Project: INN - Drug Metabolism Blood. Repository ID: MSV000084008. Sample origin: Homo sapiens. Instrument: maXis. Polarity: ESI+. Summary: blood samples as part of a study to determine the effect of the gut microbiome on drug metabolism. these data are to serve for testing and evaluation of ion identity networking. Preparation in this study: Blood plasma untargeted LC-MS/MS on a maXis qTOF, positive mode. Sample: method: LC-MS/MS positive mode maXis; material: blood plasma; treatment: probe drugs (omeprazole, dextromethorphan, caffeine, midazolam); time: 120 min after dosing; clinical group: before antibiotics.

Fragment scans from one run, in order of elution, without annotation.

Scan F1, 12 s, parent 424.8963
moz <- c(302.934, 288.925, 242.929, 226.952, 222.940, 220.935, 218.922, 158.964, 96.922, 90.977)
RelativeIntensity <- c(9, 100, 10, 21, 10, 70, 32, 21, 11, 42)

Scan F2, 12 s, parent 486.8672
moz <- c(352.900, 294.877, 288.923, 280.894, 232.903, 226.952, 218.917, 216.922, 158.964, 96.923)
RelativeIntensity <- c(12, 10, 49, 12, 32, 100, 25, 74, 29, 13)

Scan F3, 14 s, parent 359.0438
moz <- c(359.044, 301.039, 287.072, 269.047, 257.051, 255.035, 204.025, 199.991, 178.015, 160.038)
RelativeIntensity <- c(100, 10, 3, 22, 3, 9, 6, 7, 3, 8)

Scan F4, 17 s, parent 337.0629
moz <- c(337.064, 279.057, 247.069, 233.051, 221.092, 204.024, 203.079, 175.045, 146.017, 132.003)
RelativeIntensity <- c(100, 13, 4, 3, 2, 7, 3, 3, 2, 4)

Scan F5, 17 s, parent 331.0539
moz <- c(331.056, 305.065, 287.056, 269.046, 243.067, 225.055, 213.058, 199.079, 191.043, 181.071)
RelativeIntensity <- c(100, 15, 7, 8, 8, 4, 6, 4, 4, 4)

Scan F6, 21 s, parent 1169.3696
moz <- c(878.284, 877.284, 586.192, 585.189, 295.103, 294.105, 293.099, 160.063)
RelativeIntensity <- c(3, 4, 3, 18, 3, 12, 100, 4)

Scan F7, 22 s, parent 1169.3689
moz <- c(877.278, 587.190, 586.194, 585.187, 295.106, 294.102, 293.099, 160.061)
RelativeIntensity <- c(4, 1, 3, 12, 3, 13, 100, 3)

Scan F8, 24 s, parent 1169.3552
moz <- c(877.286, 586.196, 585.189, 315.078, 295.104, 294.103, 293.100, 160.063)
RelativeIntensity <- c(3, 3, 16, 2, 4, 15, 100, 3)

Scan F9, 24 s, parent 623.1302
moz <- c(623.135, 558.016, 540.000, 477.992, 455.989, 332.049, 331.048, 287.057, 269.045, 225.056)
RelativeIntensity <- c(44, 10, 20, 14, 7, 10, 100, 12, 7, 8)

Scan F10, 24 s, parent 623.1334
moz <- c(623.135, 558.011, 540.011, 475.993, 415.973, 349.053, 332.049, 331.046, 305.069, 287.057)
RelativeIntensity <- c(42, 8, 21, 10, 8, 13, 13, 100, 9, 24)

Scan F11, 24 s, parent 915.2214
moz <- c(625.137, 624.142, 623.137, 337.066, 333.050, 332.053, 331.048, 305.064, 293.101, 287.059)
RelativeIntensity <- c(8, 27, 100, 5, 8, 12, 61, 4, 9, 5)

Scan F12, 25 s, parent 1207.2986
moz <- c(915.227, 630.138, 629.154, 625.133, 624.137, 623.138, 337.062, 331.052, 315.080, 293.099)
RelativeIntensity <- c(18, 5, 12, 11, 29, 100, 12, 27, 20, 30)

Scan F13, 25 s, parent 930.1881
moz <- c(661.075, 640.139, 638.101, 629.167, 353.026, 315.083, 295.118, 294.102, 293.101, 160.058)
RelativeIntensity <- c(3, 3, 8, 3, 3, 14, 3, 11, 100, 3)

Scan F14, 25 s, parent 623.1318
moz <- c(623.137, 558.014, 540.013, 477.989, 349.055, 332.048, 331.047, 305.067, 287.057, 274.933)
RelativeIntensity <- c(75, 8, 38, 13, 12, 20, 100, 7, 17, 7)

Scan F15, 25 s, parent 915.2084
moz <- c(625.135, 624.141, 623.137, 349.057, 337.064, 333.051, 332.054, 331.047, 315.081, 293.096)
RelativeIntensity <- c(6, 17, 100, 4, 9, 5, 6, 61, 6, 4)

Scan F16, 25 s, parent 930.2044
moz <- c(639.095, 638.999, 638.104, 353.040, 346.019, 315.080, 294.101, 293.102, 285.999, 160.064)
RelativeIntensity <- c(6, 3, 14, 5, 3, 8, 14, 100, 4, 8)

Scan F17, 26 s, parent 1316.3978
moz <- c(1171.362, 1170.377, 1169.383, 877.286, 587.212, 586.194, 585.181, 315.081, 294.103, 293.099)
RelativeIntensity <- c(3, 4, 3, 6, 3, 11, 25, 5, 14, 100)

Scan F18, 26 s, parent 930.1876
moz <- c(667.100, 639.106, 638.104, 349.023, 315.082, 295.108, 294.099, 293.100, 277.773, 160.062)
RelativeIntensity <- c(6, 10, 34, 9, 23, 6, 7, 100, 6, 9)

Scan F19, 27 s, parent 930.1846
moz <- c(643.117, 639.105, 638.106, 638.035, 315.077, 295.107, 294.103, 293.099, 161.969, 160.061)
RelativeIntensity <- c(4, 7, 19, 3, 13, 3, 12, 100, 3, 11)

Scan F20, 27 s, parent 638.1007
moz <- c(561.760, 347.014, 315.089, 297.055, 294.103, 293.102, 235.809, 160.060, 146.050, 132.067)
RelativeIntensity <- c(6, 7, 9, 5, 14, 100, 5, 20, 7, 13)

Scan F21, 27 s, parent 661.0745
moz <- c(661.080, 622.026, 547.055, 546.057, 528.051, 316.088, 315.118, 315.083, 289.942, 198.960)
RelativeIntensity <- c(68, 15, 8, 16, 6, 15, 10, 100, 8, 6)

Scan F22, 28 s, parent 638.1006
moz <- c(350.029, 349.018, 347.018, 294.096, 293.102, 257.983, 247.090, 160.063, 132.068, 128.998)
RelativeIntensity <- c(7, 6, 5, 10, 100, 4, 5, 11, 4, 4)

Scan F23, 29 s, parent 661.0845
moz <- c(661.081, 540.006, 483.108, 369.006, 343.010, 324.992, 316.088, 315.081, 205.118, 191.966)
RelativeIntensity <- c(58, 5, 5, 6, 6, 5, 15, 100, 5, 5)

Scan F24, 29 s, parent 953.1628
moz <- c(667.089, 663.085, 662.080, 661.083, 660.144, 660.082, 647.105, 316.079, 315.084, 293.111)
RelativeIntensity <- c(16, 18, 30, 100, 8, 31, 9, 10, 68, 14)

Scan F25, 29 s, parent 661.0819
moz <- c(661.089, 409.107, 371.111, 331.961, 331.112, 316.100, 316.084, 315.082, 299.024, 253.962)
RelativeIntensity <- c(69, 6, 6, 5, 5, 11, 9, 100, 6, 4)

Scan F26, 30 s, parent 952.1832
moz <- c(662.081, 661.082, 660.917, 660.077, 369.996, 331.048, 316.084, 315.082, 315.043, 293.099)
RelativeIntensity <- c(21, 100, 10, 18, 9, 11, 24, 82, 8, 15)

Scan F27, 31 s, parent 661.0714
moz <- c(622.011, 558.016, 546.049, 527.988, 369.011, 316.086, 315.082, 301.069, 209.833, 185.972)
RelativeIntensity <- c(15, 9, 14, 11, 10, 27, 100, 10, 10, 10)

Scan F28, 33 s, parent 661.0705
moz <- c(661.080, 547.038, 546.063, 470.035, 368.993, 331.048, 317.090, 315.079, 314.734, 107.109)
RelativeIntensity <- c(62, 7, 10, 11, 7, 7, 6, 100, 6, 11)

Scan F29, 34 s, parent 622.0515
moz <- c(558.015, 541.006, 540.005, 477.995, 415.968, 393.975, 349.057, 331.047, 287.060, 227.927)
RelativeIntensity <- c(21, 11, 49, 18, 12, 17, 25, 100, 14, 19)

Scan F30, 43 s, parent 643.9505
moz <- c(583.972, 528.874, 528.381, 429.874, 388.986, 376.031, 360.049, 353.036, 345.973, 304.906)
RelativeIntensity <- c(34, 31, 42, 42, 28, 52, 45, 100, 45, 59)

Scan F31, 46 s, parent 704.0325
moz <- c(702.027, 664.982, 645.014, 644.009, 613.908, 535.953, 477.916, 369.007, 338.057, 315.078)
RelativeIntensity <- c(7, 8, 21, 100, 8, 8, 7, 6, 7, 16)

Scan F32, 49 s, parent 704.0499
moz <- c(646.017, 645.029, 644.079, 644.012, 643.878, 621.907, 618.078, 521.065, 404.885, 337.059)
RelativeIntensity <- c(17, 37, 10, 100, 7, 9, 7, 9, 7, 8)

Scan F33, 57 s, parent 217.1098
moz <- c(217.107, 205.950, 190.999, 175.035, 174.993, 171.004, 128.008, 125.991, 90.969, 84.961)
RelativeIntensity <- c(100, 7, 6, 13, 6, 6, 6, 13, 6, 10)

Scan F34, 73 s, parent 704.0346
moz <- c(645.007, 644.014, 643.736, 612.412, 584.914, 554.378, 552.826, 542.975, 498.928, 482.429)
RelativeIntensity <- c(27, 100, 11, 7, 8, 8, 13, 7, 8, 7)

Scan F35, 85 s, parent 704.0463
moz <- c(645.017, 644.011, 643.953, 638.058, 628.816, 608.842, 602.036, 593.026, 568.937, 196.965)
RelativeIntensity <- c(21, 100, 10, 14, 16, 10, 9, 12, 10, 10)

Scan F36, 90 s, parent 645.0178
moz <- c(645.010, 572.763, 542.788, 540.929, 501.065, 439.863, 385.031, 330.907, 288.925, 171.003)
RelativeIntensity <- c(100, 19, 13, 18, 21, 27, 17, 15, 19, 17)

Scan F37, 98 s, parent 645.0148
moz <- c(645.009, 606.907, 562.903, 442.945, 426.873, 276.709, 116.038)
RelativeIntensity <- c(100, 43, 16, 24, 29, 25, 24)

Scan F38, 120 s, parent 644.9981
moz <- c(592.890, 560.776, 514.920, 439.007, 432.022, 418.969, 406.981, 284.894, 224.871)
RelativeIntensity <- c(49, 44, 95, 82, 80, 49, 59, 100, 77)

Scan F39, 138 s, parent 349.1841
moz <- c(324.962, 308.954, 306.016, 268.953, 250.844, 246.930, 174.986, 165.068, 151.097, 112.046)
RelativeIntensity <- c(60, 70, 58, 78, 100, 42, 48, 40, 48, 68)

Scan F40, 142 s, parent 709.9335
moz <- c(707.778, 662.135, 661.337, 658.130, 635.514, 442.236, 369.157, 129.101, 106.050, 86.098)
RelativeIntensity <- c(44, 40, 43, 38, 39, 40, 43, 73, 100, 78)

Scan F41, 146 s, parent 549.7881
moz <- c(549.788, 533.780, 523.236, 477.581, 472.453, 357.008, 335.895, 296.151, 246.110, 158.093)
RelativeIntensity <- c(100, 15, 12, 20, 11, 15, 11, 13, 12, 14)

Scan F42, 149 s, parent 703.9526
moz <- c(650.353, 645.021, 644.009, 577.303, 516.802, 274.096, 204.089, 197.123, 197.043, 123.045)
RelativeIntensity <- c(9, 40, 100, 9, 9, 41, 19, 9, 22, 14)

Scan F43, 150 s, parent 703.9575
moz <- c(674.710, 645.015, 644.011, 612.030, 292.104, 274.094, 254.148, 186.074, 173.126, 80.946)
RelativeIntensity <- c(17, 22, 100, 16, 31, 61, 21, 16, 15, 14)

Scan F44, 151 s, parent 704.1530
moz <- c(646.001, 645.011, 644.011, 524.802, 434.957, 292.108, 226.943, 215.049, 197.125, 169.067)
RelativeIntensity <- c(10, 13, 100, 9, 9, 17, 8, 9, 9, 11)

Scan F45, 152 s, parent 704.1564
moz <- c(655.097, 645.010, 644.011, 580.923, 501.945, 274.098, 204.088, 186.076, 167.032, 126.058)
RelativeIntensity <- c(12, 25, 100, 10, 11, 17, 9, 11, 15, 12)

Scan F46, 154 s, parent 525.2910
moz <- c(525.292, 462.398, 461.774, 457.178, 448.941, 357.692, 201.063, 156.045, 149.020, 120.082)
RelativeIntensity <- c(100, 13, 15, 15, 10, 11, 10, 10, 12, 9)

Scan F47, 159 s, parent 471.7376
moz <- c(406.191, 397.697, 341.154, 296.157, 285.079, 201.130, 201.014, 173.133, 132.104, 86.096)
RelativeIntensity <- c(11, 15, 11, 22, 12, 10, 11, 16, 50, 100)

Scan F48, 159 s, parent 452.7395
moz <- c(408.843, 370.195, 361.186, 339.183, 299.166, 275.216, 264.148, 263.141, 185.093, 120.081)
RelativeIntensity <- c(11, 11, 12, 12, 15, 13, 40, 100, 19, 12)

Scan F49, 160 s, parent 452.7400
moz <- c(424.976, 361.687, 350.172, 272.180, 265.135, 263.140, 236.940, 211.076, 144.994, 108.060)
RelativeIntensity <- c(16, 15, 28, 9, 10, 100, 9, 10, 10, 11)

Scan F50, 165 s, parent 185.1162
moz <- c(185.116, 179.981, 163.936, 163.116, 163.086, 161.969, 145.107, 143.999, 117.986, 105.933)
RelativeIntensity <- c(100, 12, 13, 11, 8, 8, 10, 10, 9, 8)

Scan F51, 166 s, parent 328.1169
moz <- c(305.090, 295.131, 270.118, 253.952, 244.890, 231.867, 208.959, 171.039, 110.912)
RelativeIntensity <- c(36, 100, 34, 35, 24, 25, 31, 53, 29)

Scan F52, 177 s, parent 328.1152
moz <- c(328.113, 312.085, 306.869, 304.936, 296.137, 280.108, 243.885, 242.062, 235.893, 188.029)
RelativeIntensity <- c(100, 7, 6, 7, 8, 13, 8, 7, 7, 11)

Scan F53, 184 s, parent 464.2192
moz <- c(464.220, 446.221, 405.208, 395.202, 297.125, 292.069, 288.163, 271.202, 253.187, 208.223)
RelativeIntensity <- c(100, 4, 4, 4, 38, 4, 9, 4, 5, 4)

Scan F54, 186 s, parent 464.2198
moz <- c(464.219, 451.963, 418.222, 404.214, 302.129, 299.139, 298.127, 297.124, 288.164, 253.093)
RelativeIntensity <- c(100, 3, 2, 3, 3, 3, 6, 21, 4, 2)

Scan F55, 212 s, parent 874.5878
moz <- c(870.419, 848.153, 231.105, 201.125, 159.090, 130.066, 129.103, 120.081, 86.095, 84.078)
RelativeIntensity <- c(36, 35, 33, 33, 74, 53, 51, 100, 56, 37)

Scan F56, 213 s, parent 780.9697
moz <- c(777.369, 764.389, 727.044, 217.083, 159.092, 136.076, 129.102, 120.082, 86.096, 84.045)
RelativeIntensity <- c(20, 25, 21, 61, 44, 19, 65, 92, 100, 20)

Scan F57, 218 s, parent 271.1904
moz <- c(271.190, 256.271, 255.158, 249.846, 247.972, 243.926, 213.108, 204.996, 178.888)
RelativeIntensity <- c(100, 8, 7, 8, 8, 7, 4, 7, 6)

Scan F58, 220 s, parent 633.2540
moz <- c(633.257, 545.327, 484.982, 472.982, 428.157, 427.136, 300.144, 299.137, 205.102, 188.068)
RelativeIntensity <- c(100, 10, 10, 10, 12, 12, 12, 31, 14, 20)

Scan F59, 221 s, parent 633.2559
moz <- c(633.258, 429.166, 427.224, 427.152, 327.128, 301.126, 300.138, 299.141, 213.111, 205.098)
RelativeIntensity <- c(100, 10, 6, 14, 9, 9, 10, 30, 5, 5)

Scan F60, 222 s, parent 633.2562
moz <- c(633.254, 430.164, 429.167, 389.055, 327.092, 300.146, 299.141, 299.118, 136.082, 120.085)
RelativeIntensity <- c(100, 10, 24, 9, 9, 12, 17, 8, 8, 11)

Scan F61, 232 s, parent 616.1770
moz <- c(616.176, 614.188, 573.177, 558.161, 557.160, 555.165, 499.155, 498.151, 374.793, 344.176)
RelativeIntensity <- c(100, 5, 3, 7, 22, 4, 4, 7, 3, 4)

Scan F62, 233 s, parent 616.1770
moz <- c(616.177, 614.181, 600.268, 559.161, 558.164, 557.165, 499.143, 498.151, 496.159, 480.205)
RelativeIntensity <- c(100, 6, 1, 1, 4, 14, 2, 7, 2, 1)

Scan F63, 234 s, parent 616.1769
moz <- c(616.177, 614.181, 559.164, 558.167, 557.163, 555.174, 499.154, 498.150, 497.143, 496.160)
RelativeIntensity <- c(100, 5, 1, 4, 14, 2, 3, 4, 1, 1)

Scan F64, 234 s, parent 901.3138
moz <- c(829.431, 765.285, 618.189, 617.178, 616.176, 557.171, 292.108, 285.120, 229.112, 159.092)
RelativeIntensity <- c(5, 7, 14, 56, 100, 10, 7, 7, 6, 7)

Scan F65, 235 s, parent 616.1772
moz <- c(616.177, 614.180, 559.165, 558.165, 557.161, 555.170, 499.155, 498.148, 497.135, 496.155)
RelativeIntensity <- c(100, 8, 1, 5, 13, 2, 3, 7, 1, 1)

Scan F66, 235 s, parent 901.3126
moz <- c(883.505, 879.765, 863.600, 618.171, 617.181, 616.178, 615.172, 614.181, 557.162, 171.111)
RelativeIntensity <- c(6, 6, 5, 10, 27, 100, 6, 6, 14, 5)

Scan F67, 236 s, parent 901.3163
moz <- c(901.303, 897.584, 884.765, 856.992, 617.184, 616.179, 614.177, 295.142, 136.078, 129.103)
RelativeIntensity <- c(8, 9, 9, 10, 32, 100, 9, 11, 9, 16)

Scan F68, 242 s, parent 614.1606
moz <- c(614.167, 586.172, 573.136, 572.153, 557.162, 528.144, 499.165, 498.154, 494.198, 297.123)
RelativeIntensity <- c(100, 10, 18, 21, 93, 10, 18, 25, 14, 11)

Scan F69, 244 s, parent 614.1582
moz <- c(614.167, 611.255, 599.250, 583.251, 573.154, 572.154, 557.169, 528.182, 498.241, 296.130)
RelativeIntensity <- c(100, 14, 16, 17, 23, 57, 44, 15, 15, 14)

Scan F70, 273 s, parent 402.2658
moz <- c(402.265, 368.997, 346.191, 300.196, 288.894, 275.785, 258.153, 227.062, 184.079, 101.097)
RelativeIntensity <- c(100, 15, 12, 10, 10, 10, 9, 12, 11, 11)

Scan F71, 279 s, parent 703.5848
moz <- c(703.576, 656.050, 644.026, 502.506, 475.001, 468.700, 413.061, 185.080, 184.075, 177.040)
RelativeIntensity <- c(21, 9, 8, 9, 8, 8, 8, 17, 100, 8)

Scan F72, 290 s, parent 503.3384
moz <- c(503.334, 501.408, 501.316, 487.348, 371.262, 327.965, 319.226, 245.157, 173.028, 156.993)
RelativeIntensity <- c(100, 19, 21, 22, 17, 14, 16, 26, 13, 16)

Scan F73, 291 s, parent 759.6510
moz <- c(759.650, 756.483, 752.929, 705.808, 520.151, 382.777, 292.102, 185.080, 184.074, 107.876)
RelativeIntensity <- c(18, 5, 3, 5, 4, 3, 3, 5, 100, 3)

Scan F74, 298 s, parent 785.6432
moz <- c(785.653, 783.576, 783.382, 782.586, 768.667, 284.303, 186.075, 185.078, 184.074, 146.981)
RelativeIntensity <- c(23, 1, 2, 2, 1, 1, 3, 6, 100, 1)

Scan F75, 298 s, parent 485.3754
moz <- c(485.383, 469.407, 467.372, 416.372, 404.365, 389.329, 347.253, 329.246, 121.102, 117.965)
RelativeIntensity <- c(60, 73, 55, 62, 99, 70, 65, 74, 100, 60)

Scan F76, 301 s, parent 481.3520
moz <- c(481.353, 479.330, 478.334, 467.384, 447.331, 406.340, 379.653, 339.251, 291.236, 281.252)
RelativeIntensity <- c(100, 22, 10, 11, 9, 10, 11, 32, 12, 9)

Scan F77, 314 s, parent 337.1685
moz <- c(337.169, 239.061, 227.052, 225.046, 201.004, 199.031, 189.006, 185.013, 182.992, 170.999)
RelativeIntensity <- c(100, 10, 9, 18, 8, 11, 20, 25, 9, 11)

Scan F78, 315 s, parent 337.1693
moz <- c(337.168, 335.150, 239.057, 235.104, 225.042, 203.025, 199.002, 197.018, 189.009, 185.015)
RelativeIntensity <- c(100, 14, 16, 10, 18, 10, 10, 10, 12, 12)

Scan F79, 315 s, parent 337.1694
moz <- c(337.172, 335.151, 239.058, 225.044, 225.018, 199.024, 189.007, 185.013, 174.992, 170.997)
RelativeIntensity <- c(100, 12, 14, 22, 12, 11, 12, 19, 12, 11)

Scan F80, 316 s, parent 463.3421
moz <- c(463.342, 461.354, 447.355, 403.359, 401.338, 347.296, 333.277, 303.242, 233.229, 183.099)
RelativeIntensity <- c(81, 23, 20, 26, 20, 14, 16, 17, 38, 100)

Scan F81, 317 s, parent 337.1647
moz <- c(337.167, 335.149, 226.050, 225.052, 219.067, 199.005, 189.007, 187.006, 185.057, 185.014)
RelativeIntensity <- c(100, 29, 21, 15, 15, 15, 23, 15, 13, 24)

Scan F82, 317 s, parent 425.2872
moz <- c(425.287, 405.337, 387.314, 387.166, 378.337, 377.344, 373.203, 336.325, 269.069, 267.213)
RelativeIntensity <- c(100, 19, 20, 11, 11, 11, 12, 12, 13, 13)

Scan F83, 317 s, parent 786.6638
moz <- c(786.653, 185.077, 184.075)
RelativeIntensity <- c(5, 6, 100)

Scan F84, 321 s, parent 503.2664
moz <- c(501.393, 501.354, 501.286, 300.119, 285.098, 281.105, 279.088, 278.102, 201.004, 185.011)
RelativeIntensity <- c(29, 33, 13, 12, 15, 100, 24, 12, 13, 22)

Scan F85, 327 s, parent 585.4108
moz <- c(585.409, 583.406, 583.252, 565.387, 363.244, 362.237, 361.234, 327.224, 307.184, 299.136)
RelativeIntensity <- c(67, 8, 13, 4, 6, 26, 100, 6, 3, 8)

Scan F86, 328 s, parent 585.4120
moz <- c(585.410, 583.404, 583.251, 565.388, 362.237, 361.234, 328.221, 327.228, 299.141, 297.124)
RelativeIntensity <- c(72, 9, 8, 10, 17, 100, 3, 9, 4, 4)

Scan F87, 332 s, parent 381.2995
moz <- c(381.298, 379.316, 357.197, 340.191, 339.186, 338.341, 219.014, 206.010, 184.073, 161.009)
RelativeIntensity <- c(100, 5, 16, 4, 12, 4, 4, 4, 7, 3)

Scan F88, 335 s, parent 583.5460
moz <- c(583.551, 581.361, 565.544, 560.347, 529.364, 478.318, 315.221, 299.140, 195.117, 187.144)
RelativeIntensity <- c(100, 44, 33, 29, 31, 39, 52, 52, 30, 30)

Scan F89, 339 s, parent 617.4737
moz <- c(617.473, 615.459, 614.449, 577.352, 575.130, 572.484, 335.221, 315.144, 299.265, 299.113)
RelativeIntensity <- c(100, 74, 9, 8, 5, 5, 6, 5, 5, 6)

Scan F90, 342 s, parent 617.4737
moz <- c(617.477, 615.462, 615.361, 578.349, 540.000, 471.068, 339.252, 337.227, 335.226, 174.090)
RelativeIntensity <- c(93, 100, 4, 3, 4, 3, 4, 6, 3, 4)

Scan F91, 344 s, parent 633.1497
moz <- c(633.153, 631.453, 631.254, 630.233, 473.358, 372.104, 343.103, 332.105, 331.104, 323.103)
RelativeIntensity <- c(100, 18, 14, 18, 13, 18, 21, 14, 50, 14)

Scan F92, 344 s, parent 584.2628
moz <- c(584.262, 582.248, 301.146, 300.144, 299.141, 297.125, 287.136, 286.133, 271.145, 227.121)
RelativeIntensity <- c(32, 2, 2, 19, 100, 6, 3, 15, 2, 1)

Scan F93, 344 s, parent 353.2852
moz <- c(335.303, 332.311, 331.301, 313.298, 281.094, 267.229, 147.084, 129.063, 99.064, 81.069)
RelativeIntensity <- c(57, 66, 98, 100, 57, 61, 100, 59, 54, 59)

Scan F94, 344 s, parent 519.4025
moz <- c(519.401, 517.385, 377.268, 321.239, 303.230, 293.207, 240.167, 239.163, 237.150, 219.136)
RelativeIntensity <- c(100, 47, 15, 15, 15, 5, 12, 73, 15, 6)

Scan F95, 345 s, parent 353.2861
moz <- c(351.214, 331.310, 315.296, 292.148, 258.864, 191.112, 169.016, 113.080, 109.025, 100.068)
RelativeIntensity <- c(60, 100, 46, 55, 47, 41, 41, 41, 41, 45)

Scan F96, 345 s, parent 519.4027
moz <- c(519.404, 517.388, 391.282, 377.267, 321.243, 304.229, 303.230, 240.166, 239.164, 237.147)
RelativeIntensity <- c(86, 27, 4, 16, 8, 4, 24, 11, 100, 18)

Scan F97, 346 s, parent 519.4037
moz <- c(519.403, 517.387, 377.271, 321.242, 304.235, 303.230, 241.168, 240.168, 239.164, 237.151)
RelativeIntensity <- c(59, 10, 9, 3, 2, 14, 3, 17, 100, 6)

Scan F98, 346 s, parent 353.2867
moz <- c(353.288, 351.213, 349.939, 332.307, 331.302, 313.296, 291.159, 165.000, 113.064, 77.004)
RelativeIntensity <- c(100, 7, 7, 7, 10, 17, 7, 10, 7, 7)

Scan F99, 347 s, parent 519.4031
moz <- c(519.404, 517.386, 377.268, 321.244, 304.235, 303.231, 241.169, 240.167, 239.163, 237.148)
RelativeIntensity <- c(92, 7, 3, 3, 5, 20, 3, 11, 100, 4)

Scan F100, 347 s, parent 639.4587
moz <- c(639.458, 637.444, 637.166, 606.240, 361.232, 359.220, 356.273, 353.285, 323.101, 306.097)
RelativeIntensity <- c(100, 22, 6, 3, 15, 17, 3, 3, 5, 11)
